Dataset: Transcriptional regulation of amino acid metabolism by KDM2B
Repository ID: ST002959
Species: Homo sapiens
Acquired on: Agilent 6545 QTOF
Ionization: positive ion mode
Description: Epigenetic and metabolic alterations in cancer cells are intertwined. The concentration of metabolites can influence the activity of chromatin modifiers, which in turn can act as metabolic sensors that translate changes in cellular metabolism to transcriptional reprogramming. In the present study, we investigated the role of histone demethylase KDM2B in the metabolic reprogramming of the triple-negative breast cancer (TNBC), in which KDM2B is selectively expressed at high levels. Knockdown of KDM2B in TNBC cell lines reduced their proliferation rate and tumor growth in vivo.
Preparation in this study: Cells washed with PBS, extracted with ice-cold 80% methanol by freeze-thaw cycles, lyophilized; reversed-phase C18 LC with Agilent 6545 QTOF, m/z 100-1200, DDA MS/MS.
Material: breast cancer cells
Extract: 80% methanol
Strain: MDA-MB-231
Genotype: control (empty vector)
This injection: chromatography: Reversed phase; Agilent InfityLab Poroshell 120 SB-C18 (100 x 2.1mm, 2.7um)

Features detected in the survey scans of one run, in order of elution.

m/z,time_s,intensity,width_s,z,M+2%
424.170,369,5.1e5,4,1,-
354.175,369,3.0e5,4,1,-
371.202,369,1.7e5,4,1,-
533.779,370,4.5e5,4,2,-
588.784,370,1.6e5,4,2,-
172.006,372,3.9e5,4,-,-
254.102,372,8.3e5,4,1,-
307.132,373,2.6e5,4,-,-
252.122,374,3.6e5,5,1,-
413.140,374,1.8e5,4,1,-
83.086,375,1.8e5,6,-,-
260.149,376,3.0e5,59,1,-
329.149,376,2.7e5,4,-,-
221.576,377,3.0e5,4,-,-
295.128,377,6.7e5,4,1,-
314.180,377,5.0e5,4,1,-
194.007,377,3.5e5,105,-,-
213.112,377,1.7e5,39,-,-
116.071,378,1.3e6,656,-,-
283.175,378,7.1e5,6,1,-
328.232,378,3.2e5,6,-,-
274.164,378,1.7e5,25,-,-
235.180,379,4.9e5,42,1,-
245.185,379,1.9e5,5,-,-
304.174,379,4.5e5,29,-,-
230.138,379,2.3e5,11,-,-
185.080,380,1.9e5,36,-,-
263.142,382,3.4e5,5,-,-
316.226,382,1.6e5,138,-,-
520.238,382,2.3e5,4,2,-
289.138,382,1.5e5,4,-,-
91.039,383,3.1e5,120,-,-
527.180,383,1.6e5,4,1,-
143.106,384,1.6e5,11,-,-
304.191,384,1.4e6,4,-,-
259.133,384,9.0e5,6,-,-
256.114,384,7.5e5,4,1,-
104.071,384,6.6e5,5,-,-
202.107,384,6.3e5,4,-,-
216.123,384,4.9e5,4,-,-
349.194,384,3.7e5,6,1,12
333.049,384,3.7e5,4,-,-
321.201,384,3.4e5,4,-,-
479.179,384,2.9e5,4,-,-
318.085,384,2.1e5,4,-,-
1121.406,384,2.1e5,17,-,-
334.058,384,1.9e5,4,-,-
198.112,384,1.7e5,4,-,-
1121.609,385,2.2e5,29,-,-
158.096,386,2.2e5,79,-,-
409.207,386,1.1e6,4,1,4
786.164,387,4.2e5,9,1,8
248.033,389,1.6e5,3,-,-
364.702,389,9.4e5,6,2,-
701.334,391,5.2e5,4,2,-
341.116,391,5.9e5,4,1,6
307.132,394,2.4e5,4,-,-
252.122,395,5.9e5,4,-,-
378.133,395,2.0e5,4,1,-
332.206,396,5.0e5,31,-,-
288.180,396,2.7e5,5,-,-
180.101,396,1.7e5,39,-,-
251.665,397,8.8e5,4,1,-
304.174,397,5.4e5,44,-,-
502.322,397,2.5e5,4,1,-
261.144,397,1.5e5,4,-,-
1121.808,397,1.5e5,49,-,-
392.181,397,7.0e5,4,1,-
235.180,397,6.2e5,16,1,-
528.288,399,1.7e5,4,-,-
358.106,399,1.6e5,4,-,-
311.127,399,4.6e5,4,1,14
632.797,400,2.7e5,5,2,-
301.187,402,9.6e5,4,2,-
663.386,402,3.3e5,4,2,-
158.096,402,2.2e5,12,-,-
332.446,403,1.9e5,4,-,-
185.081,403,1.6e5,6,-,-
149.117,404,3.4e5,4,-,-
190.107,404,1.3e6,4,-,-
287.080,404,9.0e5,20,-,-
332.137,404,4.1e5,6,-,-
144.101,404,3.4e5,4,-,-
276.144,404,3.0e5,61,1,-
415.229,405,2.4e5,4,1,-
398.202,405,1.8e5,4,1,-
136.062,406,3.2e5,55,-,-
288.195,406,2.6e5,16,-,-
283.263,406,1.5e5,140,-,-
169.085,407,4.7e5,52,-,-
109.065,407,2.0e5,91,-,-
441.233,407,1.6e5,4,1,-
333.164,408,2.4e5,5,-,-
682.329,409,1.9e5,4,2,-
261.144,409,1.7e5,5,-,-
194.117,409,4.6e5,9,-,-
111.081,409,4.0e5,56,-,-
220.117,410,1.2e6,9,1,-
153.091,410,2.6e5,195,-,-
216.159,410,2.4e5,25,-,-
245.185,411,1.1e6,4,-,-
311.127,411,5.0e5,4,1,-
320.206,411,2.8e5,40,-,-
529.296,411,2.3e5,4,1,-
185.973,412,3.8e5,298,-,-
307.132,412,3.8e5,4,1,-
97.065,412,2.8e5,34,-,-
290.159,414,1.3e6,28,1,-
327.200,414,6.3e5,7,1,-
358.206,414,4.9e5,6,1,-
332.206,414,4.2e5,11,1,-
319.193,414,2.8e5,29,-,-
197.006,414,1.9e5,312,-,-
457.112,414,6.8e5,4,1,4
372.259,414,3.3e5,8,1,-
388.234,414,1.6e5,6,1,-
609.272,417,4.3e5,4,1,11
262.164,417,6.2e5,53,1,-
248.148,417,3.4e5,139,-,-
202.086,418,4.3e5,4,-,-
333.164,418,2.6e5,4,-,-
280.175,418,1.7e5,5,-,-
194.175,419,1.4e6,5,1,-
243.133,419,4.2e5,4,-,-
276.180,419,4.0e5,95,1,-
799.663,419,3.7e5,6,2,-
639.933,419,3.1e5,5,-,-
799.411,419,2.5e5,5,2,-
640.333,419,2.0e5,6,-,-
166.143,419,9.0e5,5,-,-
131.106,419,4.2e5,6,-,-
640.133,419,3.4e5,6,-,-
533.444,419,1.8e5,5,3,-
533.612,419,1.7e5,4,-,-
639.731,419,1.5e5,6,1,-
95.086,422,5.7e5,10,-,-
86.060,422,2.6e5,88,-,-
243.098,422,2.2e5,4,-,-
381.204,422,1.7e5,4,2,-
232.154,424,4.1e5,11,1,-
180.080,424,2.9e5,24,-,-
421.174,424,1.6e5,4,1,-
347.696,424,1.6e5,4,-,-
194.007,427,3.4e5,204,-,-
472.275,427,2.1e5,4,1,-
178.086,427,1.8e5,31,-,-
192.101,427,4.4e5,27,1,-
200.200,428,1.6e5,79,-,-
149.117,429,1.2e6,5,1,-
766.854,429,9.0e5,4,2,-
166.143,429,3.9e5,3,-,-
302.207,429,3.6e5,4,1,-
131.106,429,1.6e5,4,-,-
301.187,430,5.3e5,4,2,-
350.083,430,2.4e5,8,1,11
240.086,430,2.4e5,27,-,-
721.355,430,1.9e5,4,2,-
951.286,430,1.6e5,5,-,-
345.111,431,4.5e5,4,-,-
364.188,431,4.1e5,4,1,-
152.070,431,1.6e5,458,-,-
307.132,432,7.1e5,9,-,-
483.271,432,1.6e5,4,-,-
306.191,433,6.3e5,45,-,-
366.164,433,4.9e5,4,1,-
278.159,433,3.6e5,49,-,-
457.265,433,3.5e5,6,1,-
210.134,433,1.9e5,5,-,-
643.693,433,1.6e5,6,3,-
109.101,434,2.8e5,9,-,-
158.012,434,2.7e5,31,-,-
145.122,434,2.4e5,4,-,-
459.254,435,3.0e5,4,1,25
138.091,435,2.2e5,46,-,-
303.191,435,1.6e5,6,-,-
570.554,435,1.5e5,4,2,-
257.113,436,6.4e5,4,-,-
143.106,436,2.0e5,8,-,-
254.102,437,5.5e5,4,-,-
320.206,437,1.8e5,5,-,-
243.133,438,8.1e5,5,-,-
587.234,439,4.8e5,5,1,8
158.096,439,3.7e5,9,-,-
367.149,439,2.5e5,4,1,-
341.115,441,3.9e5,5,-,-
172.152,442,6.6e5,549,-,-
117.102,442,5.0e5,235,-,-
235.169,442,1.8e5,124,-,-
344.206,442,1.7e5,26,-,-
316.175,442,2.0e5,44,-,-
176.093,442,1.9e5,19,-,-
213.159,443,1.8e5,36,-,-
455.736,443,1.8e5,4,2,-
307.132,444,8.7e5,4,1,4
136.021,444,2.7e5,6,-,-
300.180,444,2.7e5,50,-,-
224.127,444,1.5e5,366,-,-
279.169,444,2.0e5,4,-,-
371.227,446,8.8e5,5,1,-
402.232,446,5.1e5,4,1,11
416.284,446,4.6e5,5,1,-
523.279,446,1.7e5,5,2,-
478.240,446,1.5e5,4,2,-
419.315,447,1.3e6,204,1,-
294.191,447,6.5e5,76,1,-
464.372,447,5.5e5,120,1,-
432.261,447,2.6e5,5,-,-
193.143,447,1.5e5,4,-,-
145.049,448,1.7e5,108,-,-
685.711,449,3.4e5,5,3,-
130.987,449,1.7e5,282,-,-
376.233,449,7.0e5,13,-,-
377.144,449,4.6e5,4,-,-
433.330,449,2.8e5,195,-,-
583.751,449,1.9e5,3,2,-
348.201,450,5.2e5,16,1,-
166.086,450,2.4e5,361,-,-
256.035,452,2.0e5,5,-,-
101.060,452,2.6e5,160,-,-
819.252,452,2.2e5,4,-,-
718.825,452,1.9e5,4,2,-
924.678,453,5.6e5,4,1,-
924.878,453,5.3e5,4,-,-
924.476,453,4.4e5,4,1,-
770.734,453,3.6e5,4,3,-
770.567,453,3.4e5,4,3,-
272.148,453,3.2e5,36,1,-
925.078,453,2.9e5,4,-,-
982.701,453,2.6e5,4,-,-
660.772,453,2.5e5,4,-,-
982.899,453,2.5e5,5,-,-
982.497,453,2.3e5,5,1,-
925.279,453,2.3e5,4,-,-
660.915,453,2.2e5,4,-,-
819.084,453,2.0e5,4,-,-
983.102,453,1.9e5,4,-,-
924.275,453,1.9e5,4,-,-
983.300,453,1.6e5,4,-,-
660.628,453,1.6e5,5,-,-
770.399,453,1.6e5,4,1,-
679.496,454,7.7e5,5,-,-
292.138,454,2.0e5,12,-,-
678.923,454,1.4e6,5,1,-
949.887,454,1.4e6,5,-,-
594.308,454,1.4e6,4,-,-
594.434,454,1.3e6,4,-,-
679.351,454,1.2e6,5,-,-
149.117,454,1.1e6,4,1,-
791.742,454,1.1e6,4,1,-
1187.613,454,1.0e6,4,1,-
594.184,454,9.1e5,4,2,-
594.559,454,9.0e5,5,-,-
1187.361,454,8.2e5,4,2,-
1188.108,454,6.5e5,5,-,-
678.780,454,6.4e5,4,1,-
594.058,454,3.8e5,4,-,-
679.639,454,3.8e5,5,-,-
341.116,454,3.8e5,5,-,-
1187.109,454,3.8e5,5,-,-
177.980,454,2.8e5,394,-,-
993.504,455,4.4e5,4,-,-
993.705,455,4.3e5,4,-,-
993.304,455,3.8e5,4,1,-
993.906,455,3.7e5,4,-,-
828.087,455,3.5e5,4,3,-
103.131,455,2.6e5,76,-,-
709.933,455,2.5e5,4,-,-
710.076,455,2.3e5,4,-,-
827.921,455,2.1e5,5,3,-
404.220,455,2.0e5,4,2,-
594.810,455,2.0e5,4,-,-
994.107,455,2.0e5,4,-,-
710.220,455,1.7e5,3,-,-
709.790,455,1.7e5,4,-,-
104.107,457,4.2e5,428,-,-
279.170,458,3.0e5,4,1,-
821.421,458,2.1e5,4,-,-
149.997,458,2.0e5,320,-,-
261.036,459,2.3e5,5,-,-
985.503,459,2.0e5,6,-,-
985.703,459,1.6e5,5,-,-
680.924,459,1.5e6,5,1,-
952.692,459,1.2e6,5,-,-
681.354,459,1.1e6,5,-,-
596.185,459,9.6e5,5,-,-
794.077,459,9.1e5,5,1,-
681.497,459,6.7e5,5,-,-
1191.115,459,6.2e5,5,1,-
596.310,459,6.2e5,4,-,-
680.781,459,5.5e5,5,1,-
1190.862,459,5.1e5,5,2,-
681.641,459,4.5e5,5,-,-
782.865,459,3.9e5,4,2,-
1191.612,459,3.5e5,5,-,-
956.089,459,3.3e5,5,1,-
595.809,459,2.6e5,5,-,-
596.561,459,1.8e5,6,-,-
953.694,460,1.5e6,5,-,-
596.061,460,9.1e5,5,-,-
595.935,460,7.3e5,5,2,-
260.185,460,7.2e5,5,1,-
353.116,460,3.2e5,4,1,-
956.692,460,2.1e5,5,-,-
1190.609,460,1.8e5,6,-,-
956.292,461,3.1e5,5,1,-
956.489,461,2.9e5,5,-,-
652.028,461,1.5e5,4,3,-
683.497,461,1.5e5,4,-,-
204.123,462,3.7e5,11,-,-
503.281,462,3.1e5,3,1,-
581.569,462,1.7e5,3,2,-
796.909,462,1.6e5,4,3,-
581.821,462,1.6e5,4,-,-
775.424,462,1.5e5,4,-,-
288.180,462,5.3e5,42,1,-
316.211,462,2.8e5,13,1,-
372.222,462,1.6e5,5,-,-
483.226,463,1.9e5,4,-,-
669.776,463,1.8e5,6,-,-
817.082,464,1.8e5,7,3,-
1131.342,464,1.5e6,6,1,-
753.895,464,1.5e6,6,1,-
566.424,464,1.0e6,4,-,-
503.044,464,6.0e5,5,3,-
566.549,464,5.3e5,4,1,-
817.249,464,3.2e5,4,-,-
592.316,464,3.1e5,4,-,-
980.498,464,2.9e5,6,-,-
502.932,464,2.7e5,4,3,-
700.787,464,2.7e5,5,-,-
980.697,464,2.3e5,6,-,-
568.174,464,2.1e5,7,-,-
980.296,464,2.0e5,7,1,-
613.190,464,1.9e5,6,-,-
700.501,464,1.7e5,6,-,-
937.283,464,1.7e5,8,-,-
613.064,464,1.6e5,4,-,-
669.919,464,1.6e5,4,-,-
576.803,464,1.5e5,6,-,-
915.857,464,1.5e5,3,-,-
647.198,465,1.0e6,4,-,-
678.066,465,1.0e6,6,-,-
1130.339,465,8.4e5,6,-,-
341.116,465,7.4e5,5,1,-
527.274,465,5.4e5,5,-,-
503.154,465,5.0e5,4,-,-
527.053,465,4.5e5,4,3,-
91.039,465,3.4e5,240,-,-
980.899,465,2.5e5,5,-,-
567.798,465,2.4e5,5,-,-
244.154,465,2.3e5,46,-,-
526.940,465,2.2e5,5,-,-
700.643,465,2.1e5,5,-,-
981.098,465,2.0e5,8,-,-
139.075,465,1.9e5,224,-,-
958.670,465,1.8e5,7,-,-
493.195,465,1.6e5,4,-,-
757.063,465,1.5e5,7,-,-
593.433,466,1.1e6,6,-,-
1184.360,466,8.2e5,6,-,-
567.923,466,2.8e5,7,-,-
959.072,466,2.0e5,6,-,-
959.272,466,1.7e5,5,-,-
648.626,466,1.6e5,7,-,-
613.314,466,1.5e5,6,-,-
1185.357,467,1.4e6,6,-,-
527.164,467,6.1e5,6,3,-
394.196,467,3.8e5,4,-,-
958.869,467,2.5e5,5,-,-
568.049,467,2.4e5,6,-,-
649.053,467,2.1e5,6,-,-
648.768,467,1.8e5,8,-,-
791.244,467,2.5e5,6,-,-
679.923,467,2.4e5,8,-,-
680.066,467,2.3e5,8,-,-
908.073,467,2.3e5,6,-,-
648.912,467,2.1e5,6,-,-
907.873,467,1.8e5,8,-,-
659.060,467,1.5e5,5,-,-
593.560,468,5.0e5,6,-,-
155.106,468,2.1e5,142,-,-
952.089,468,1.7e5,6,-,-
958.469,468,1.6e5,7,1,-
587.305,468,1.5e5,5,-,-
951.487,469,5.3e5,8,-,-
584.933,469,4.8e5,5,3,-
951.689,469,3.9e5,6,-,-
793.240,469,2.3e5,8,-,-
595.184,469,2.1e5,6,-,-
908.275,469,2.0e5,7,-,-
876.895,469,1.7e5,4,2,-
679.780,469,3.4e5,7,-,-
357.087,469,2.6e5,5,-,-
951.090,470,6.4e5,7,-,-
594.810,470,4.5e5,5,-,-
594.934,470,4.0e5,6,-,-
252.574,470,3.0e5,16,3,-
950.890,471,7.6e5,5,1,-
951.288,471,5.3e5,8,-,-
792.577,471,4.5e5,6,3,-
